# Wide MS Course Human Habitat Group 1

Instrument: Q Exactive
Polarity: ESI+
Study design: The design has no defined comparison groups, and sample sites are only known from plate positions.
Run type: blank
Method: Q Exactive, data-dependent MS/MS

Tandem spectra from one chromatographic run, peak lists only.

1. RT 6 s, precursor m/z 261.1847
strong (>30%): 149.023 261.185
medium (5-30%): 116.054 184.129 186.181 205.124
weak (<5%): 104.898 132.866 207.110

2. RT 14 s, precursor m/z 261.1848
strong (>30%): 149.023 261.189
medium (5-30%): 205.125
weak (<5%): 95.087 109.083 155.851 156.005 226.145 231.740

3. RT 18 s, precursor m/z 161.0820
strong (>30%): 93.046 120.057 161.084
medium (5-30%): 79.030 92.051 95.062 96.046 105.035 107.062 108.057 111.057 119.062 121.064 134.073
weak (<5%): 94.042

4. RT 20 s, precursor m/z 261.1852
strong (>30%): 149.023 261.184
medium (5-30%): 88.023 116.054 205.124

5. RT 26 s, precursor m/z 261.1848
strong (>30%): 149.023 261.184
medium (5-30%): 116.054
weak (<5%): 85.118 114.873 144.123 234.786

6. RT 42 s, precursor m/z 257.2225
strong (>30%): 140.143 257.222
medium (5-30%): 84.961 141.148 144.104 200.919 215.904 234.955
weak (<5%): 95.087 253.884 253.926

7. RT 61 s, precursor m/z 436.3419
strong (>30%): 149.023
medium (5-30%): 150.029 167.036

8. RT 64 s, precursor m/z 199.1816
strong (>30%): 100.076 128.951 135.945 140.047 146.961 158.961 169.049 194.943 199.181
medium (5-30%): 83.087 88.970 93.071 95.050 95.087 99.045 109.102 114.056 125.003 125.962 135.082 141.055 153.958 155.072 155.976 176.015 176.983 177.959 181.088

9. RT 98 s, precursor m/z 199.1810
strong (>30%): 100.076 128.951 135.947 140.047 146.961 158.963 176.982 194.943 199.181
medium (5-30%): 81.071 83.087 88.970 95.050 106.993 107.087 107.952 114.972 125.002 125.963 153.958 155.071 155.976 156.140 158.005 169.052 177.958 181.088 193.949

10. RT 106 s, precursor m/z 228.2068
strong (>30%): 95.086 109.102 163.941 200.921 218.933
medium (5-30%): 81.071 84.961 123.081 181.953 211.133

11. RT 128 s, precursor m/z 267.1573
strong (>30%): 267.161
medium (5-30%): 82.967 84.961 95.086 99.045 109.066 121.102 209.119 220.908 244.890 245.073

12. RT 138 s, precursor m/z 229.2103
strong (>30%): 84.961 148.088 156.140 157.144 183.152 192.913 200.920
medium (5-30%): 82.066 83.087 84.956 164.985 184.154 218.931

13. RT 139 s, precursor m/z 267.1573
strong (>30%): 267.161
medium (5-30%): 81.071 89.061 93.071 107.086 121.102 129.104 149.098 209.120 220.909 244.888 245.072 263.084

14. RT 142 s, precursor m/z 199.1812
strong (>30%): 100.076 128.951 135.945 140.047 146.961 153.956 158.961 199.180
medium (5-30%): 83.087 88.970 93.071 95.050 106.993 107.952 109.102 114.973 125.002 125.963 135.082 155.072 155.976 158.005 176.015 176.972 176.984 177.958 181.087 194.946

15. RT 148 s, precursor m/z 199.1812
strong (>30%): 100.076 128.951 135.945 140.047 146.961 158.961 199.180
medium (5-30%): 81.071 83.087 88.970 91.055 95.051 97.066 106.993 107.087 107.952 111.081 114.973 123.046 125.003 125.962 153.956 155.072 158.005 176.016 176.984 181.088 194.946

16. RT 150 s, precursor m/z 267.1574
strong (>30%): 245.069 267.161
medium (5-30%): 83.952 93.071 105.071 111.081 121.101 136.063 166.839 191.108 197.013 209.118 216.894 220.909 227.060 244.889 249.151 258.105 263.083

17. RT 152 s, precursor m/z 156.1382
strong (>30%): 106.992 125.003
medium (5-30%): 78.998 97.008 97.065 111.082 115.966 126.957
weak (<5%): 83.087 93.071 144.968

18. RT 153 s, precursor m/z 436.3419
strong (>30%): 149.023
medium (5-30%): 150.028 167.036
weak (<5%): 113.134

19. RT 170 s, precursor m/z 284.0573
strong (>30%): 261.041
medium (5-30%): 89.061 225.023 240.233 243.034 245.073 262.047 263.084
weak (<5%): 187.007

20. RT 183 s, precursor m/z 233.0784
strong (>30%): 99.988 117.999 206.978 233.078
medium (5-30%): 84.956 84.961 88.022 136.009 188.971 210.954 211.944 211.987 228.963 229.997

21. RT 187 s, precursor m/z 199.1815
strong (>30%): 100.076 128.951 135.945 140.047 146.961 153.956 158.963 199.180
medium (5-30%): 81.071 83.087 88.970 90.949 95.050 95.086 106.993 107.952 109.102 125.003 125.962 155.072 155.977 158.004 169.051 176.016 176.972 177.958 181.088 194.946

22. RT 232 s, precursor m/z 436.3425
strong (>30%): 149.023
medium (5-30%): 77.955 150.028 167.035

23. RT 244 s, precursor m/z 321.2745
strong (>30%): 242.211
medium (5-30%): 95.087 210.188 243.218

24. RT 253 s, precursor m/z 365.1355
strong (>30%): 365.135
medium (5-30%): 90.978 161.931 206.931 217.000 224.943 237.079 318.931 340.366

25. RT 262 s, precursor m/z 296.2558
strong (>30%): 296.256
medium (5-30%): 232.928 250.939
weak (<5%): 81.071 84.894 84.961 95.086 107.050 107.087 120.984 123.119 125.098 140.144 176.941 184.136 186.925 204.936 222.947 254.143 279.237

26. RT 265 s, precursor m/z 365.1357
strong (>30%): 365.135
medium (5-30%): 90.978 206.932 224.942 300.920
weak (<5%): 143.088

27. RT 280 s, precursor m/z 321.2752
strong (>30%): 209.151 321.275
medium (5-30%): 210.157

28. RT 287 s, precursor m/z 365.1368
strong (>30%): 365.136
medium (5-30%): 81.939 82.001 108.896 206.930 224.943 236.179 283.164 301.173

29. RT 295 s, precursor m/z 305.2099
strong (>30%): 259.208 287.199
medium (5-30%): 81.071 83.087 88.095 90.978 95.086 105.071 109.102 121.102 127.077 133.103 135.117 145.104 149.061 157.104 164.099 165.807 205.161 266.056 269.194 271.208 288.209

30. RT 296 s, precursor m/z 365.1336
strong (>30%): 172.922 201.167 225.132 251.862

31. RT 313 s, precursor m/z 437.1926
strong (>30%): 437.191
medium (5-30%): 89.061 149.025 322.150 357.152 371.167
weak (<5%): 95.087 114.081 135.118 169.870 187.113 425.517

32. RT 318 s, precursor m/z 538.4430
strong (>30%): 538.443
medium (5-30%): 127.074 153.088 193.122 265.217 267.193 305.244 314.193 377.345 379.319 417.370 426.318 491.442
weak (<5%): 83.087 239.202 242.286 268.198 306.251 315.200 351.327 361.311 378.343 380.326 418.381 427.330 492.452 520.441 521.441

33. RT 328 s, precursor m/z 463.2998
strong (>30%): 463.302
medium (5-30%): 143.038
weak (<5%): 89.061 111.043 127.038 133.087 153.093 171.064 179.072 199.096 223.146 238.985 251.141 259.173 269.153 337.161 363.268 377.197 381.275 385.297

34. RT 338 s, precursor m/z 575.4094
strong (>30%): 575.412
medium (5-30%): 211.096
weak (<5%): 85.103 89.060 119.086 121.066 133.087 165.093 193.087 271.123 291.237 292.239

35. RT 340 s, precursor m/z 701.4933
strong (>30%): 90.977 327.227 373.232
medium (5-30%): 89.060 133.086 328.230 374.236
weak (<5%): 373.187

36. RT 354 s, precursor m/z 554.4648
strong (>30%): 89.061 133.088
medium (5-30%): 85.103 97.103 134.091 177.115 210.076 299.299 327.207 424.268 537.433
weak (<5%): 87.046 111.118 117.093 221.142 238.075 538.450

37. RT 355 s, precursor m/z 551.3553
strong (>30%): 185.081 551.355
medium (5-30%): 139.075 167.071 252.123 379.216 439.238 491.332
weak (<5%): 85.077 85.102 95.087 110.073 121.066 140.080 183.066 186.086 227.093 234.116 380.218 492.339

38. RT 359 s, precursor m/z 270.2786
strong (>30%): 83.086 84.081 85.102 97.102 252.268
medium (5-30%): 81.070 95.086 98.098 111.117

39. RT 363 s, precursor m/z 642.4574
strong (>30%): 235.133 263.127 281.138
medium (5-30%): 124.089 217.123 236.136 264.135 282.141 299.148
weak (<5%): 281.110 393.271

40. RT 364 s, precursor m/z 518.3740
strong (>30%): 305.130 361.192 362.195 417.255 473.317
medium (5-30%): 249.067 306.133 418.258 474.321

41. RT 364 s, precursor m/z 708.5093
strong (>30%): 439.203 495.265 496.269 551.328 607.390 663.453
medium (5-30%): 327.078 383.140 384.144 440.206 497.270 552.331 608.394 609.397 664.456
weak (<5%): 665.459

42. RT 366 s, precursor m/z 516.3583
strong (>30%): 305.130 361.192 417.255 473.317
medium (5-30%): 128.082 249.067 362.195 418.259 474.322
weak (<5%): 306.133 361.149

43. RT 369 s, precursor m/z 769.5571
strong (>30%): 288.159 334.164 352.175 408.237
medium (5-30%): 85.077 242.154 243.141 260.164 270.149 289.170 298.148 306.169 307.179 316.154 335.168 353.178 409.243 663.507
weak (<5%): 243.161 334.128 664.509

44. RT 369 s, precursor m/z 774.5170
strong (>30%): 112.087 774.512
medium (5-30%): 85.077 111.093 242.158 260.167 270.151 288.165 297.135 334.171 542.353 602.372 714.497 715.497
weak (<5%): 113.109 115.076 233.120 251.130 283.033 306.174 316.155 352.179 744.075

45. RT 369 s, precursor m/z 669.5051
strong (>30%): 250.144 294.133 312.144
medium (5-30%): 85.077 87.093 101.072 164.072 182.083 202.125 208.136 210.079 220.133 228.090 230.121 238.148 248.129 251.151 266.138 295.136 306.208 350.196 368.213 382.230 610.466 611.478
weak (<5%): 99.093 276.125

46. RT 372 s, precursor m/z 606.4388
strong (>30%): 217.122 258.149 276.159 322.165 434.290 606.437
medium (5-30%): 85.077 89.061 121.102 149.097 189.130 190.126 216.142 233.131 235.133 259.156 277.167 304.159 308.152 323.174 335.274 336.182 336.276 337.190 363.269 364.176 435.301 493.408

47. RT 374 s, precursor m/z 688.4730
strong (>30%): 688.475
medium (5-30%): 112.088 251.091 252.098 270.320 308.154 516.338 628.456 629.464
weak (<5%): 85.077 110.072 175.076 175.134 204.150 216.101 221.085 244.136 253.110 262.147 267.090 285.101 404.211 414.912 517.343 576.359

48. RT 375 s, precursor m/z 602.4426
strong (>30%): 602.438
medium (5-30%): 177.094 181.089 209.083 223.100 225.077 226.082 227.092 269.102 378.195 490.313
weak (<5%): 85.077 135.081 137.061 153.092 163.077 177.129 179.108 195.067 195.103 207.068 228.098 255.090 279.163 283.157 297.209 311.153 491.320

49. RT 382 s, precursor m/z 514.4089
strong (>30%): 109.066 181.049
medium (5-30%): 85.077 153.055 182.055 199.060 255.123

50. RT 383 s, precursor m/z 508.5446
strong (>30%): 508.543
medium (5-30%): 256.268
weak (<5%): 83.087 85.077 85.102 89.060 96.066 97.102 102.093 112.088 133.078 133.088 148.014 177.114 239.152 257.270 284.299 397.237 469.330

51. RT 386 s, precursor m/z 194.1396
strong (>30%): 83.061 85.077 97.076 109.076 110.072 111.092 112.087 136.087 138.102 149.082 150.102 151.100 152.120 153.113 177.113 194.143
medium (5-30%): 89.060 95.061 98.072 111.080 122.071 123.068 124.087 137.109 152.094 153.077 178.136 179.129
